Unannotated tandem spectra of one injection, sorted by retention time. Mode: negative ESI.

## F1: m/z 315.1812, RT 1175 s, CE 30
m/z (Th),Height
59.0138,100
87.0091,21
91.0222,25
315.1842,32

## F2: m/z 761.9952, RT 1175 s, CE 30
m/z (Th),Height
152.9957,32
277.2175,6
279.2338,43
281.2484,22
303.2335,53
304.2374,9
305.2487,100
306.2494,23
439.2255,6
441.2450,7
725.6890,11

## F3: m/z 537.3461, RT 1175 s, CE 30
m/z (Th),Height
59.0139,100
61.9884,64
121.8350,36
314.8528,31
477.3297,82
523.4280,35

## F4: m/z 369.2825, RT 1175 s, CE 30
m/z (Th),Height
58.6296,13
59.0138,29
99.0090,24
101.6580,12
105.8052,13
369.2832,100

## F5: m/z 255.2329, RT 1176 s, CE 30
m/z (Th),Height
173.0465,1
255.2328,100

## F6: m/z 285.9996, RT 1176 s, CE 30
m/z (Th),Height
59.0139,100
183.9676,32
215.8412,20

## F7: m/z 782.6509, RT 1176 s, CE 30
m/z (Th),Height
143.1507,15
324.2550,100
330.2263,18
357.0114,19

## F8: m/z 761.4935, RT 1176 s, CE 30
m/z (Th),Height
152.9957,29
206.2348,5
216.1498,5
279.2340,42
281.2492,18
303.2318,56
304.2398,10
305.2486,100
306.2532,14
441.2450,7
701.5329,7
748.1118,6

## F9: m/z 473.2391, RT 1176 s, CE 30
m/z (Th),Height
57.0347,33
59.0140,100
83.9947,29
120.0574,31

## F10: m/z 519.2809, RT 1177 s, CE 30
m/z (Th),Height
59.0140,100
112.9855,78
113.0614,70
296.7032,50

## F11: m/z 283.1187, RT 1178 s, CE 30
m/z (Th),Height
201.0251,100

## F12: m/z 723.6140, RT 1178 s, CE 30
m/z (Th),Height
220.7777,23
269.2267,27
420.4213,35
663.6471,84
664.6549,100

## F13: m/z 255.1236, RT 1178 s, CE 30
m/z (Th),Height
255.1989,6
255.2328,100
255.2588,2

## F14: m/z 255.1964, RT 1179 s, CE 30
m/z (Th),Height
255.1626,1
255.1990,6
255.2327,100

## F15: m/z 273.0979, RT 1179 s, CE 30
m/z (Th),Height
59.0139,100
78.0055,29
87.0088,70
127.0414,38
205.8408,26
213.0769,73
273.0999,53

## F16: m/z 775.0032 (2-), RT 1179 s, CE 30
m/z (Th),Height
152.9954,12
286.8478,2
303.2330,27
304.2379,7
305.2024,2
305.2485,100
305.2938,3
306.2514,19
307.2593,2
439.2266,5
441.2413,13
442.2470,3
536.5728,2
715.5877,16

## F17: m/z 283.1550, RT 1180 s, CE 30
m/z (Th),Height
59.0137,100

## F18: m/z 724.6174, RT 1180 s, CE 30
m/z (Th),Height
225.2221,3
286.2749,2
351.3635,3
377.3803,4
395.3915,3
397.3703,5
420.4207,20
436.4150,3
440.4127,2
452.4146,2
616.6340,5
632.6384,6
664.6619,100
665.6658,6

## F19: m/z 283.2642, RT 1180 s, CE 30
m/z (Th),Height
283.1976,1
283.2643,100
283.3298,1
283.3461,1

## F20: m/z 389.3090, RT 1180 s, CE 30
m/z (Th),Height
59.0138,100
87.0085,2
100.9347,1
369.2825,2

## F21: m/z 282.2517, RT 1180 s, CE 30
m/z (Th),Height
55.9395,6
59.0137,9
184.8405,6
188.0718,7
282.2519,100

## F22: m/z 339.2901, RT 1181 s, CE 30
m/z (Th),Height
212.0276,13
339.2892,100

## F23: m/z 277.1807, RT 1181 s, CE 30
m/z (Th),Height
59.0140,28
85.9583,16
107.0452,19
277.1830,100

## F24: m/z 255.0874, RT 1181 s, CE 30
m/z (Th),Height
173.0460,100

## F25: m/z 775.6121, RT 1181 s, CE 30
m/z (Th),Height
83.8826,4
152.9960,19
230.9660,5
232.9389,4
303.2331,31
304.2374,12
305.2484,100
306.2529,47
307.2587,7
439.2332,5
441.2378,5
708.4453,4
715.5930,43
716.6030,8

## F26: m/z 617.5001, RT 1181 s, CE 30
m/z (Th),Height
67.2392,85
67.4840,77
103.1707,81
187.5736,75
377.4657,100
427.1902,72

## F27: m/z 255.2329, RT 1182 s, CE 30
m/z (Th),Height
173.0456,1
255.2328,100

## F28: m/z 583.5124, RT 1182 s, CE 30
m/z (Th),Height
207.1082,100
277.6667,99

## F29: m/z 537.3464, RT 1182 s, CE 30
m/z (Th),Height
59.0138,100
64.6454,33
70.2806,40
101.3328,29
182.0517,29
248.6266,33
477.3249,73

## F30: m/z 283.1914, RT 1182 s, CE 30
m/z (Th),Height
283.1983,1
283.2642,100
283.3470,1

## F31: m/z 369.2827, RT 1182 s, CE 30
m/z (Th),Height
59.0139,22
93.9114,11
99.0089,21
115.0285,12
136.0622,10
369.2840,100

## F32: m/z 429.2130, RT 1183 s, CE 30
m/z (Th),Height
52.2316,28
59.0140,84
172.7646,28
256.3469,25
369.2829,100

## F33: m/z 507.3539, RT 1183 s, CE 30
m/z (Th),Height
59.0139,100
61.9885,44
75.9985,36
150.9427,40
262.1232,35
334.0009,41

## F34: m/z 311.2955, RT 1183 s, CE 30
m/z (Th),Height
196.1962,18
200.0584,17
223.2069,38
267.1969,18
311.2975,100

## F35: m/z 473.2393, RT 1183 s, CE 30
m/z (Th),Height
59.0139,100
145.0498,26
382.0830,21
416.0592,21

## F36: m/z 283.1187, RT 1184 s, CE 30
m/z (Th),Height
282.2516,1
283.1987,1
283.2642,100

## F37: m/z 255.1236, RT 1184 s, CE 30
m/z (Th),Height
173.0457,100

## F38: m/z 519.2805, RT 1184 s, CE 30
m/z (Th),Height
59.0139,100
107.0204,37
112.9855,44
155.0729,35

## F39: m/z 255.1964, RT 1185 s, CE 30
m/z (Th),Height
173.0447,13
255.1995,100

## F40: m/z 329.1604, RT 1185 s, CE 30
m/z (Th),Height
50.0611,23
59.0138,100
87.0087,26
123.9077,23
329.1648,54

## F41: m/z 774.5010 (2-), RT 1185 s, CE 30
m/z (Th),Height
152.9961,16
183.8695,5
204.7448,5
303.2333,35
304.2355,7
305.2482,100
305.2887,7
306.2525,18
337.6886,5
441.2402,11
715.5903,10
922.7149,5
1034.9052,5

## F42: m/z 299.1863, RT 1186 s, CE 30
m/z (Th),Height
59.0140,100
87.0085,31
217.0034,95
237.2839,20

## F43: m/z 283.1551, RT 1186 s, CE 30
m/z (Th),Height
283.1986,1
283.2643,100
283.3465,1

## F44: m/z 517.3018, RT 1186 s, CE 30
m/z (Th),Height
59.0137,100
76.1745,63
97.8993,57
114.6039,60
151.9881,55
269.3658,64

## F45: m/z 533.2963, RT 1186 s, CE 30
m/z (Th),Height
113.6071,86
155.0365,84
212.7934,92
226.7945,93
305.5797,100

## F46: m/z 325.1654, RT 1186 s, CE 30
m/z (Th),Height
175.1009,61
281.2138,70
325.1684,100

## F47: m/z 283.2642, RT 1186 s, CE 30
m/z (Th),Height
283.1975,1
283.2644,100
283.3468,1

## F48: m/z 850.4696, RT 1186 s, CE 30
m/z (Th),Height
142.8708,84
407.0974,87
420.1971,91
431.1988,100

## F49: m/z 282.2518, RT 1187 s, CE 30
m/z (Th),Height
99.0455,5
187.8298,6
201.0264,7
282.2518,100

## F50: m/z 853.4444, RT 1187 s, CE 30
m/z (Th),Height
96.4142,52
146.7064,54
147.3802,56
465.2536,100
774.8000,58
813.2103,56

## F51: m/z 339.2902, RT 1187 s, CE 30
m/z (Th),Height
91.8695,11
152.1758,14
339.2879,100

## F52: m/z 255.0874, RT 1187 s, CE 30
m/z (Th),Height
255.1625,1
255.1994,5
255.2329,100

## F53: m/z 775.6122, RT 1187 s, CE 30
m/z (Th),Height
106.9209,8
145.0377,9
152.9958,18
235.2306,8
303.2331,22
304.2358,8
305.2481,69
306.2540,25
715.5916,100
716.5872,26
729.6650,8

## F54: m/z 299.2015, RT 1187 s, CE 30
m/z (Th),Height
59.0139,87
129.1593,26
217.0044,100

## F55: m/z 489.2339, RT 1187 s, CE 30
m/z (Th),Height
59.0139,100
179.2096,53
297.7502,56
319.9225,53

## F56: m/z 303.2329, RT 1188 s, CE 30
m/z (Th),Height
58.6336,26
59.0139,100
68.5250,20
71.7345,22
74.9448,22
89.1309,19
94.3776,22
96.7450,22
107.8374,20
303.2305,67

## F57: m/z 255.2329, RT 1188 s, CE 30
m/z (Th),Height
173.0454,1
255.2329,100

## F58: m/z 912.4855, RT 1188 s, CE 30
m/z (Th),Height
121.0294,100
764.2615,2

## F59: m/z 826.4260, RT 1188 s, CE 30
m/z (Th),Height
122.1788,98
137.5609,100

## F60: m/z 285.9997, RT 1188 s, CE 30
m/z (Th),Height
59.0138,100
177.0697,14
226.9942,12

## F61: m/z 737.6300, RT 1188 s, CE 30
m/z (Th),Height
91.5522,50
397.5868,42
677.6615,100

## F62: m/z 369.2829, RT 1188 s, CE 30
m/z (Th),Height
59.0139,28
86.0055,11
99.0091,31
141.0164,12
369.2856,100

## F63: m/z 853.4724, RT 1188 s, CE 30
m/z (Th),Height
262.8061,100
273.5233,87
465.2604,98
554.1296,90

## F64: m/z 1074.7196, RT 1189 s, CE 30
m/z (Th),Height
136.4493,9
148.4197,8
175.9944,8
247.3146,9
283.2645,100

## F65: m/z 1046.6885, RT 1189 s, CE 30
m/z (Th),Height
255.2328,100
305.2487,15
407.0172,9
949.1179,9

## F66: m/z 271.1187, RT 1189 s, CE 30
m/z (Th),Height
59.0139,32
87.0087,35
101.8504,26
211.0211,25
271.1205,100

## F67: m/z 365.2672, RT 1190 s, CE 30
m/z (Th),Height
59.0139,11
117.0912,7
283.2643,100
283.3008,10
365.2663,14

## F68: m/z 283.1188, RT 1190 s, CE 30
m/z (Th),Height
282.2527,1
283.1985,1
283.2642,100
283.3469,1

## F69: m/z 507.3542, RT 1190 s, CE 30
m/z (Th),Height
59.0139,100
67.9783,37
207.9742,36
273.1691,31
326.8526,36

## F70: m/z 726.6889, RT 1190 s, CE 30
m/z (Th),Height
82.4277,63
111.3572,71
120.4138,67
190.2952,70
279.2317,73
281.2517,100

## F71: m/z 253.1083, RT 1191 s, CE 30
m/z (Th),Height
87.8921,31
171.1039,37
209.1557,100

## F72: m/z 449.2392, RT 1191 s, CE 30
m/z (Th),Height
59.0139,100
73.0235,90
92.0048,99
231.7525,95
256.0426,96

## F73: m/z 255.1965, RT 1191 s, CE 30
m/z (Th),Height
173.0460,11
255.1993,100

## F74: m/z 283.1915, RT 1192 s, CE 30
m/z (Th),Height
283.1983,1
283.2643,100

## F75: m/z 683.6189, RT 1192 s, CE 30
m/z (Th),Height
80.0494,92
84.5241,98
294.2616,100
482.2906,95

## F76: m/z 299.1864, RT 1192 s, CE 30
m/z (Th),Height
55.9485,20
59.0139,75
66.0580,24
179.0494,20
191.8802,20
217.0040,100

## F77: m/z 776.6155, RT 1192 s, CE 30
m/z (Th),Height
155.8732,15
305.2497,40
306.2539,17
351.8468,12
389.2545,19
539.0807,15
716.6002,100
717.5825,15

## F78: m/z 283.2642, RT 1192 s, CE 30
m/z (Th),Height
283.1987,1
283.2643,100
283.3297,1
283.3466,1

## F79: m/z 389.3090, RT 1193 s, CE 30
m/z (Th),Height
57.7095,1
59.0138,100
61.5256,1
225.2794,1
369.2817,2

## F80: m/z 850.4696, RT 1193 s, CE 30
m/z (Th),Height
105.5178,94
114.0486,92
138.6493,80
142.3413,98
423.4435,98
472.8199,100

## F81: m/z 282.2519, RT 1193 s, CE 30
m/z (Th),Height
59.0139,6
68.0283,6
201.0259,8
282.2520,100

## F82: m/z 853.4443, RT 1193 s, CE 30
m/z (Th),Height
280.2625,77
429.3069,72
465.2542,100
518.6334,68

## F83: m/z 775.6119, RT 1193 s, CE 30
m/z (Th),Height
152.9960,21
280.2599,8
305.2485,90
305.2825,9
306.2516,23
335.0789,8
529.7634,10
715.5933,100
716.5947,25

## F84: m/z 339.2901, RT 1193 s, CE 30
m/z (Th),Height
78.0649,11
139.0939,11
182.9267,12
280.0056,11
339.2883,100

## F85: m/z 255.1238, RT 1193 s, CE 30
m/z (Th),Height
173.0462,100

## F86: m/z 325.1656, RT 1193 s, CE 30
m/z (Th),Height
207.9294,76
312.9951,65
325.1683,100

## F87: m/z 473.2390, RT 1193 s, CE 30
m/z (Th),Height
59.0139,100
142.0382,22
170.0339,20
267.1837,24
354.4032,24

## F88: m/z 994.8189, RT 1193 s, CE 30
m/z (Th),Height
267.2328,8
279.2331,100
279.2683,9
281.2491,14
560.2184,7
994.8148,57

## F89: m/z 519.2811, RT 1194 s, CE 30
m/z (Th),Height
59.0138,100
97.0657,68
112.9863,86
148.9456,62
391.0331,58
492.2674,69

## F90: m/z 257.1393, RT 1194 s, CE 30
m/z (Th),Height
87.0089,53
257.1402,100

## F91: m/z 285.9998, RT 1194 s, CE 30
m/z (Th),Height
59.0137,100
63.9502,15
121.0701,17
214.0336,16

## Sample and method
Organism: Caenorhabditis elegans
Acquired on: Thermo Orbitrap ID-X Tribrid
Material: whole worms (day 1 adults)
Method: negative mode lipidomics, C18
Time: day 1 adult
Genotype: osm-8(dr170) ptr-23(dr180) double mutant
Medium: NGM plates with OP50, 51 mM NaCl
Sample: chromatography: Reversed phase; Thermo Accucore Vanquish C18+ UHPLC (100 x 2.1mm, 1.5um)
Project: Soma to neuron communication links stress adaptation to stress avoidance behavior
